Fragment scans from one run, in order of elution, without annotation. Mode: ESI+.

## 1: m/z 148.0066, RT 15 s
84.0479 | 100
84.0841 | 44
85.0317 | 3
85.0514 | 5
85.0896 | 2
120.9829 | 4
130.0527 | 24
130.0906 | 12
148.0048 | 7

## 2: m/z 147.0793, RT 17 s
83.0209 | 2
84.0477 | 100
84.0834 | 33
85.0318 | 5
85.0504 | 2
86.9956 | 3
87.0328 | 2
87.0485 | 2
95.0217 | 2
102.0585 | 3
105.0077 | 8
123.0136 | 2
130.0531 | 17
137.0458 | 5

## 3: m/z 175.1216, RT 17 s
82.0095 | 16
86.9950 | 18
96.9939 | 23
100.0265 | 28
101.0192 | 23
105.0074 | 27
106.0091 | 27
107.0091 | 15
116.0683 | 17
118.0371 | 38
121.0371 | 17
156.9761 | 29
158.0927 | 25
175.1209 | 100

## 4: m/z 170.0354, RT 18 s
82.0176 | 27
86.9915 | 17
96.0832 | 29
105.0082 | 15
107.0054 | 13
111.0846 | 13
119.0336 | 22
123.0210 | 20
124.0831 | 13
134.0612 | 100
137.0435 | 15
139.0405 | 13
152.0346 | 14
152.0739 | 99

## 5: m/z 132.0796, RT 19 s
87.0585 | 14
87.0823 | 6
90.0582 | 100
91.0628 | 4
102.0957 | 2
105.0075 | 4
114.0697 | 6
115.0541 | 2
123.0161 | 2
132.0794 | 70

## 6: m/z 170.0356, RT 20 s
79.0566 | 13
84.9628 | 22
86.9942 | 15
96.0855 | 14
101.0215 | 34
105.0013 | 11
118.0384 | 11
119.0335 | 14
128.0235 | 11
134.0628 | 100
137.0413 | 27
139.0500 | 13
147.0259 | 24
152.0713 | 32

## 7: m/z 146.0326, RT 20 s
79.0255 | 4
84.0475 | 100
84.0843 | 26
85.0302 | 3
86.9965 | 11
87.0468 | 6
102.0583 | 3
105.0040 | 8
118.0352 | 3
119.0538 | 3
120.0516 | 4
123.0149 | 4
130.0536 | 18
137.0434 | 4

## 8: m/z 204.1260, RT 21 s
85.0314 | 100
86.0334 | 3
103.0398 | 3
120.9584 | 2
131.0209 | 2
137.0510 | 2
144.1035 | 7
145.0509 | 6
156.9760 | 6
174.9885 | 21
175.9915 | 4
181.9969 | 2
184.0146 | 4
204.1250 | 26

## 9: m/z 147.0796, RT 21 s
84.0478 | 100
84.0833 | 21
85.0307 | 4
85.0508 | 3
86.9959 | 2
102.0586 | 3
105.0070 | 4
130.0535 | 17
131.0548 | 3
137.0446 | 3

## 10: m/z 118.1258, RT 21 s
77.0138 | 8
86.9950 | 19
88.9911 | 9
96.9906 | 12
100.1160 | 23
101.1189 | 5
102.0948 | 6
105.0053 | 33
118.1267 | 100

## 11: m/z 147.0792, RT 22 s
84.0477 | 100
84.0842 | 23
85.0525 | 2
86.9944 | 3
102.0580 | 9
105.0056 | 3
123.0173 | 2
130.0542 | 11

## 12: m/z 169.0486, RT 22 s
94.0650 | 19
103.9779 | 15
116.0548 | 15
122.0676 | 26
123.0185 | 21
123.0786 | 23
124.0777 | 17
134.0624 | 100
135.0644 | 20
137.0326 | 14
138.9672 | 15
150.0580 | 63
152.0726 | 79
158.9740 | 24

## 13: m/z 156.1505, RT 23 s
82.0563 | 17
85.0785 | 88
86.9955 | 22
87.9972 | 21
96.9918 | 31
105.0055 | 100
106.0301 | 28
108.0129 | 15
110.0103 | 19
120.9497 | 21
123.0136 | 26
128.9893 | 21
136.9311 | 37
146.0279 | 28

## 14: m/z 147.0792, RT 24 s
74.9743 | 4
84.0478 | 100
84.0833 | 24
84.9629 | 5
85.0282 | 4
85.0518 | 3
86.9956 | 8
102.0603 | 14
105.0057 | 3
112.1096 | 4
113.0351 | 4
119.0338 | 3
130.0533 | 19
137.0405 | 4

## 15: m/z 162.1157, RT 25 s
85.0321 | 32
99.0537 | 11
100.0266 | 10
101.0204 | 12
102.0925 | 11
103.0427 | 36
104.0472 | 11
105.0059 | 7
107.0099 | 14
123.0137 | 14
132.0833 | 7
133.0363 | 8
149.0313 | 11
162.1155 | 100

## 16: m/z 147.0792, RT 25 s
84.0477 | 100
84.0833 | 60
85.0310 | 9
86.9984 | 12
101.0261 | 9
102.0562 | 12
103.0086 | 7
105.0086 | 16
110.9768 | 10
112.1146 | 24
113.1157 | 8
130.0552 | 38
134.9479 | 15

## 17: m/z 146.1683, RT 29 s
83.9213 | 16
84.0476 | 39
84.0840 | 52
84.9619 | 9
85.0853 | 22
100.9935 | 8
101.1159 | 11
112.1158 | 100
118.0341 | 15
124.0192 | 9
130.0519 | 11
130.1384 | 14

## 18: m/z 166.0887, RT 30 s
74.9561 | 7
79.0580 | 16
84.0844 | 5
84.9627 | 32
91.0577 | 6
93.0727 | 5
95.0100 | 6
95.0527 | 12
95.0835 | 5
103.0578 | 36
105.0478 | 6
118.9356 | 6
120.0837 | 100
131.0519 | 5

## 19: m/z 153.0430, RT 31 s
80.0269 | 12
83.0318 | 13
88.9958 | 23
89.9431 | 29
102.0233 | 13
106.0067 | 14
110.0375 | 100
112.0828 | 14
118.9866 | 15
135.0354 | 25
136.0367 | 19
137.0495 | 13
147.0025 | 13
153.0405 | 31

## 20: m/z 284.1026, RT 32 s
97.0655 | 6
121.9972 | 5
135.0333 | 18
136.0364 | 10
137.0619 | 5
140.0183 | 5
152.0601 | 100
153.0421 | 24
163.0247 | 5
171.0719 | 6
181.0488 | 10
193.0811 | 6
234.9652 | 9
239.0777 | 5

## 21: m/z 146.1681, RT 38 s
84.0472 | 30
84.0837 | 79
86.9934 | 11
102.0482 | 5
102.9731 | 21
103.0571 | 19
112.1165 | 100
121.0283 | 8
124.0205 | 18
129.1379 | 12

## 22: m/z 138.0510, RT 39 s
74.9542 | 10
82.0411 | 17
90.9519 | 9
94.0443 | 22
95.0354 | 10
109.0313 | 12
110.0369 | 100
112.0552 | 8
119.0387 | 44
120.0466 | 10
122.0447 | 10
138.0532 | 39

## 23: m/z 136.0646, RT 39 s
77.0120 | 2
91.0579 | 2
92.0276 | 14
93.0271 | 2
94.0435 | 11
95.0456 | 2
109.0560 | 6
110.0370 | 21
112.0665 | 2
119.0380 | 75
125.0190 | 2
136.0638 | 100

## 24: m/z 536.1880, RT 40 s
85.0308 | 3
136.0645 | 100
137.0488 | 30
268.1052 | 22
341.9310 | 2

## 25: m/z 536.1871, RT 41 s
94.0433 | 3
136.0648 | 100
137.0487 | 24
268.1068 | 18
269.1133 | 2

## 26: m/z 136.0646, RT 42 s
79.0564 | 1
92.0298 | 5
94.0427 | 11
105.9792 | 1
107.0383 | 1
108.0833 | 2
108.9186 | 1
110.0383 | 19
112.0494 | 1
119.0384 | 55
128.0497 | 3
136.0649 | 100

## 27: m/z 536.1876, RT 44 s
136.0645 | 100
137.0479 | 35
138.0552 | 3
268.1078 | 17

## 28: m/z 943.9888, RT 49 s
162.0680 | 10
391.8438 | 9
394.9165 | 9
454.7986 | 10
479.4272 | 12
500.3172 | 13
529.8874 | 10
531.2797 | 9
599.3572 | 11
684.4487 | 9
725.2772 | 8
807.9915 | 9
924.6611 | 12
943.9895 | 100

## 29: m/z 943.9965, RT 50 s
136.0625 | 8
157.0194 | 10
159.0270 | 9
212.9164 | 11
317.0280 | 11
386.4085 | 11
552.8643 | 9
624.9932 | 7
653.9847 | 10
831.0107 | 8
869.6510 | 8
899.6725 | 8
929.5661 | 8
943.9967 | 100

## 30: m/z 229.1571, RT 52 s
84.9659 | 11
90.0567 | 10
97.0693 | 11
98.0608 | 10
105.0745 | 14
113.9701 | 15
124.0742 | 10
142.0907 | 60
143.1097 | 11
149.0198 | 10
156.1433 | 12
181.9557 | 15
203.9715 | 10
229.1577 | 100

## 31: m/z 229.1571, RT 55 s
88.9585 | 6
114.0599 | 6
116.0766 | 7
126.0919 | 5
128.9455 | 5
142.0872 | 49
144.0996 | 13
160.0441 | 6
163.9470 | 6
175.0313 | 6
185.0721 | 7
189.0533 | 6
205.9468 | 6
229.1582 | 100

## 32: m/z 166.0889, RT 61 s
79.0580 | 8
84.9630 | 11
85.9695 | 2
91.0595 | 2
93.0722 | 11
95.0489 | 3
102.9732 | 4
103.0572 | 44
105.0432 | 4
106.0439 | 3
120.0836 | 100
121.0861 | 9

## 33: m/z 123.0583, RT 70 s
78.0352 | 4
80.0522 | 67
95.0511 | 4
96.0496 | 10
97.0517 | 3
97.0652 | 3
123.0576 | 100

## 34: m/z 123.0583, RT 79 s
78.0381 | 9
80.0526 | 60
95.0652 | 4
96.0470 | 40
123.0585 | 100

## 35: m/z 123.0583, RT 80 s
80.0520 | 74
81.0509 | 4
95.0603 | 4
96.0472 | 5
105.0452 | 2
106.0294 | 3
107.0024 | 4
123.0587 | 100

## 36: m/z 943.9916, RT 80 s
194.9365 | 15
255.0432 | 16
381.1106 | 18
400.9287 | 14
454.4652 | 25
507.9500 | 16
516.8554 | 18
525.8361 | 14
564.6917 | 8
583.9150 | 10
623.6605 | 11
678.7264 | 12
901.9956 | 9
943.9979 | 100

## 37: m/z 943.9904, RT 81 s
193.0620 | 15
247.0132 | 15
276.0745 | 14
318.9535 | 13
425.8434 | 18
455.4007 | 13
519.5434 | 10
521.7871 | 15
544.0237 | 15
548.0511 | 13
548.7389 | 12
687.3434 | 13
833.5034 | 19
943.9931 | 100

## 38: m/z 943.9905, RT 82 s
123.0802 | 10
245.0607 | 8
288.0191 | 9
302.9847 | 11
322.9806 | 15
411.8442 | 9
467.2195 | 8
471.7975 | 9
473.8349 | 12
548.8049 | 14
713.6327 | 9
720.6987 | 9
922.0159 | 7
943.9889 | 100

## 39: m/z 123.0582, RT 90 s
78.0360 | 4
80.0529 | 60
96.0480 | 34
123.0580 | 100

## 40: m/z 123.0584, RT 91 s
78.0364 | 6
80.0529 | 85
81.0565 | 3
83.0678 | 5
95.0534 | 4
96.0454 | 16
96.0906 | 2
116.0037 | 6
123.0597 | 100

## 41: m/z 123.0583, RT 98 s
78.0365 | 16
80.0524 | 58
81.0535 | 3
96.0454 | 12
123.0580 | 100

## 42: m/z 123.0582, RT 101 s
78.0350 | 11
79.0448 | 4
80.0525 | 62
81.0557 | 2
96.0456 | 11
105.0462 | 4
123.0584 | 100

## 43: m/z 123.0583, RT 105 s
77.9575 | 4
78.0339 | 14
80.0526 | 100
82.9466 | 4
123.0584 | 91

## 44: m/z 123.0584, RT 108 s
78.0353 | 16
79.0443 | 8
80.0533 | 100
81.0565 | 5
96.0453 | 16
106.0321 | 4
123.0576 | 84

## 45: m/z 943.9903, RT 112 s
177.9894 | 5
357.9269 | 10
386.8642 | 8
406.3586 | 8
448.9872 | 7
453.9448 | 9
454.9689 | 8
553.0378 | 10
636.6938 | 6
765.4819 | 13
793.9201 | 10
830.6566 | 5
845.8132 | 6
943.9829 | 100

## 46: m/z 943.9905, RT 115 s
86.0640 | 15
208.0594 | 16
293.1192 | 14
359.0285 | 14
437.7531 | 14
449.9643 | 14
475.8221 | 17
536.9741 | 11
611.3509 | 23
630.6306 | 15
718.8353 | 13
791.5374 | 13
888.9537 | 11
943.9871 | 100

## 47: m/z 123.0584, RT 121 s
78.0353 | 7
80.0530 | 65
96.0476 | 13
105.0453 | 4
123.0590 | 100

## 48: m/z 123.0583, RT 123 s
78.0398 | 3
80.0522 | 60
96.0499 | 3
105.9390 | 2
106.0360 | 4
107.0385 | 4
123.0583 | 100

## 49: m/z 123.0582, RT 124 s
78.0368 | 25
80.0519 | 58
96.0456 | 20
106.0384 | 4
123.0583 | 100

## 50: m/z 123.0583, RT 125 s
78.0364 | 5
80.0538 | 100
96.0467 | 10
105.0454 | 4
106.0310 | 5
123.0574 | 99

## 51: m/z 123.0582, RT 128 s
78.0404 | 5
79.0587 | 5
80.0528 | 83
80.9975 | 3
94.0647 | 7
96.0507 | 20
106.0323 | 4
123.0584 | 100

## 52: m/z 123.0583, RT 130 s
78.0381 | 11
79.0408 | 4
80.0532 | 85
84.9616 | 2
106.0318 | 6
123.0579 | 100

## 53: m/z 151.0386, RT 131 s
82.0163 | 16
86.9956 | 93
95.0498 | 12
100.0271 | 38
101.0293 | 12
105.0063 | 68
112.0089 | 10
118.0137 | 8
123.0182 | 100
127.0010 | 9
128.0200 | 19
129.0741 | 8
135.0302 | 11
146.9948 | 9

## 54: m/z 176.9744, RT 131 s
84.0827 | 24
85.0160 | 10
91.0571 | 100
92.0614 | 8
95.0126 | 18
102.0228 | 12
119.0509 | 9
127.0090 | 10
128.9529 | 4
131.0199 | 21
131.0905 | 7
133.0397 | 14
141.0096 | 7
176.9774 | 15

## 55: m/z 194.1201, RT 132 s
79.0598 | 4
82.0680 | 8
84.0844 | 35
97.0905 | 4
105.0488 | 3
107.0521 | 76
108.0564 | 4
116.0734 | 5
130.0986 | 5
135.0467 | 100
136.0533 | 4
136.0807 | 4
149.1183 | 3
194.1205 | 26

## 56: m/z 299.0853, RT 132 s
81.0358 | 4
84.0836 | 16
94.0420 | 3
96.0810 | 3
97.0329 | 4
119.0371 | 12
131.0913 | 7
134.9502 | 3
136.0643 | 100
137.0489 | 7
137.0661 | 5
138.0590 | 4
152.0594 | 14
251.2975 | 3

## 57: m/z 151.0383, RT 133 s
83.0173 | 12
86.0214 | 10
86.9966 | 49
96.9904 | 17
100.0261 | 20
101.0284 | 14
105.0064 | 100
107.0918 | 10
108.0804 | 10
118.0415 | 9
123.0171 | 39
128.0215 | 37
135.0343 | 11
146.0349 | 9

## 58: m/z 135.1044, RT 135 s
81.0376 | 42
89.0128 | 36
105.0509 | 58
106.9275 | 32
119.0357 | 100
131.0222 | 31
132.0779 | 32

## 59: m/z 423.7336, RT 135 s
84.0467 | 36
84.0843 | 100
85.0879 | 12
86.0998 | 37
110.0747 | 22
124.0449 | 12
129.1052 | 47
130.1087 | 13
136.0647 | 38
137.0474 | 11
141.1058 | 11
184.0770 | 11
248.1598 | 12
423.7293 | 11

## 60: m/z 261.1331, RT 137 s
81.0758 | 16
84.0479 | 28
84.0834 | 28
86.0969 | 23
92.0665 | 17
105.0508 | 21
120.0817 | 34
123.0941 | 16
147.0846 | 15
148.0640 | 14
150.0651 | 16
217.0776 | 15
241.0426 | 18
261.1344 | 100

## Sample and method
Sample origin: Mus musculus
Mass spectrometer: maXis
Run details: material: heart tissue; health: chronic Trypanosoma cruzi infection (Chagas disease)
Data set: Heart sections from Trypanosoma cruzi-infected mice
